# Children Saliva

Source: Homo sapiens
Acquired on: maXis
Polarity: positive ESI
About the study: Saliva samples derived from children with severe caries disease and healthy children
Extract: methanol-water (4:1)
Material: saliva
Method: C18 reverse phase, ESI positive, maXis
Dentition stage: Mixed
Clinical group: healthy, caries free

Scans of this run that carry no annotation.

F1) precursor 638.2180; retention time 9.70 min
636.436 8
638.209 100

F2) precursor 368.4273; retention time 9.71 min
99.055 15
209.004 16
355.067 9
368.423 100

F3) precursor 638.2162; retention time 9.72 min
237.101 72
247.071 78
262.260 19
310.305 28
313.227 17
397.267 55
519.524 50
573.538 38
619.561 39
621.949 16
635.123 28
635.383 33
636.135 72
638.223 100

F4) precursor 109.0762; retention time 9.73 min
98.512 28
109.076 100

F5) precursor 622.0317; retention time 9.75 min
137.071 13
190.973 9
229.929 13
310.998 6
332.943 9
393.966 12
424.449 8
456.977 6
457.194 7
478.005 13
540.011 12
544.442 12
606.437 10
622.028 100

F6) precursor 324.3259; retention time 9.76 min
85.103 27
282.313 16
312.017 21
324.328 100

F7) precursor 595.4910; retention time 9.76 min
261.156 9
310.270 6
310.307 14
341.261 4
355.069 8
398.351 6
555.422 7
593.714 5
595.497 100

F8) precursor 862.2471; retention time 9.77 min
173.166 15
281.048 24
282.062 15
300.046 16
437.276 22
496.276 18
800.219 11
806.491 13
832.405 22
844.642 12
859.180 13
859.233 14
860.216 24
862.252 100

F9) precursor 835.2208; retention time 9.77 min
207.038 24
224.071 24
226.043 29
266.995 49
281.051 71
299.063 25
355.072 100
356.065 47
357.068 31
359.029 30
445.127 30
447.121 39
794.994 26
835.213 86

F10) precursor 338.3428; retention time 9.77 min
112.016 8
222.229 22
282.287 15
283.024 5
296.334 22
303.315 14
321.299 13
322.318 17
336.308 11
336.394 15
338.345 100

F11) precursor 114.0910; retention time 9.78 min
113.070 14
114.092 100

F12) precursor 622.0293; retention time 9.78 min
159.153 20
227.926 23
251.942 17
311.939 19
338.370 22
345.328 17
477.020 18
491.404 16
515.327 15
535.390 23
540.023 27
619.432 16
619.610 18
622.033 100

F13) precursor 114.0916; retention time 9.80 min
102.955 10
114.090 100

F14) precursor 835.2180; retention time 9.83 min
169.132 72
174.100 100
177.104 60
208.044 70
225.059 66
281.070 72
299.062 70
301.060 60
355.083 55
356.070 75
371.103 97
429.088 72
430.090 58
495.263 72

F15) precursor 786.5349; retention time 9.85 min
123.092 15
124.088 100
125.083 22
327.081 4
383.141 5
439.202 12
495.263 16
551.325 11
607.392 14
608.396 4
663.453 40
664.458 20
665.461 3
786.532 9

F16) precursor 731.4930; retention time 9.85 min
383.149 7
439.212 6
495.273 8
551.331 4
607.396 5
663.448 20
664.473 4
686.438 75
687.440 100
688.446 47
689.450 8
727.471 3
729.480 3
731.496 52

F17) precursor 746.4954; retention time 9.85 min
83.060 17
327.079 20
383.143 15
439.203 25
440.208 13
495.263 61
496.275 23
551.328 62
552.334 18
607.391 38
608.394 19
663.455 100
664.455 44
685.439 15

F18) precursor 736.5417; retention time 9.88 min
124.085 19
330.083 14
439.208 27
495.263 16
607.415 17
608.385 24
663.451 66
664.461 36
665.461 29
733.497 23
733.549 19
734.518 23
734.852 15
736.547 100

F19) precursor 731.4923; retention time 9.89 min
137.105 9
165.086 10
284.193 11
325.267 10
439.205 17
495.259 23
551.326 19
664.481 13
686.438 94
687.383 14
687.442 100
688.448 41
728.448 9
731.493 62

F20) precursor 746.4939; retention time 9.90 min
83.062 56
224.989 92
225.069 41
327.074 26
439.206 55
495.269 95
496.264 43
551.324 65
551.361 28
607.390 85
663.451 100
664.469 58
665.468 27
746.483 50

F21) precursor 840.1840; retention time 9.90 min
175.095 33
178.115 42
180.069 27
180.120 37
184.058 20
271.004 37
281.079 23
439.198 23
826.154 31
836.211 22
836.834 33
837.633 27
838.647 35
840.186 100

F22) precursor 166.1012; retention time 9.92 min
99.087 56
109.058 49
124.086 100
148.085 30
148.112 96
149.088 41
150.073 30

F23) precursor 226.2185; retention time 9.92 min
90.971 12
116.969 18
149.141 19
158.961 25
161.090 20
179.973 22
226.219 100

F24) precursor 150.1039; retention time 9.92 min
82.947 96
111.094 100

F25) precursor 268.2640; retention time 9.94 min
111.114 32
113.130 20
209.106 22
226.249 23
227.091 16
228.151 18
253.005 18
260.050 15
268.266 100

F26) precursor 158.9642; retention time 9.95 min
90.976 100
108.989 13
146.979 10

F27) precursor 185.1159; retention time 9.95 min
143.960 100
161.972 37
179.974 40

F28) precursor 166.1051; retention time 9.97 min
84.977 43
107.057 19
109.031 48
124.086 43
125.079 100
125.984 48
148.083 70
149.105 34

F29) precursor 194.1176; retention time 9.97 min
135.042 10
136.090 14
176.083 10
180.068 16
192.116 12
194.115 100

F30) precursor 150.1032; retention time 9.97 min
80.946 9
92.052 33
109.036 28
123.089 33
134.072 36
150.106 100

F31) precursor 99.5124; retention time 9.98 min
74.939 25
75.944 28
78.999 100
84.994 29
87.998 5
91.011 80
93.003 65
97.010 53
98.009 59

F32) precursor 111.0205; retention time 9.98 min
78.999 6
82.022 4
87.004 10
88.003 40
89.002 11
91.007 21
97.010 23
98.005 8
99.014 3
100.013 58
106.017 6
107.019 4
109.019 25
111.020 100

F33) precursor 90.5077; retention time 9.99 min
79.000 36
79.017 8
79.991 20
82.940 7
83.995 7
87.003 32
88.004 100
89.003 32

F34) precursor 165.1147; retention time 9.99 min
84.961 32
94.983 4
102.956 21
102.970 47
115.963 21
117.946 24
119.972 16
125.985 69
142.037 21
143.994 100
145.948 10
148.979 25
153.965 23
165.116 81

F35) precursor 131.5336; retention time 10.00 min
98.961 19
100.957 22
109.017 19
111.019 100
112.021 20
113.964 19
115.964 30
116.970 35
121.967 37
122.020 14
124.963 39
125.972 15
126.967 27
129.038 18

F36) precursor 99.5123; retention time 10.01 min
74.938 13
78.001 19
78.999 13
79.996 30
87.004 23
88.004 57
88.022 15
89.000 56
90.007 14
91.009 15
91.964 8
97.008 100
98.005 21

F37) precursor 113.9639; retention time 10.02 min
90.948 13
96.960 1
100.943 2
113.964 100
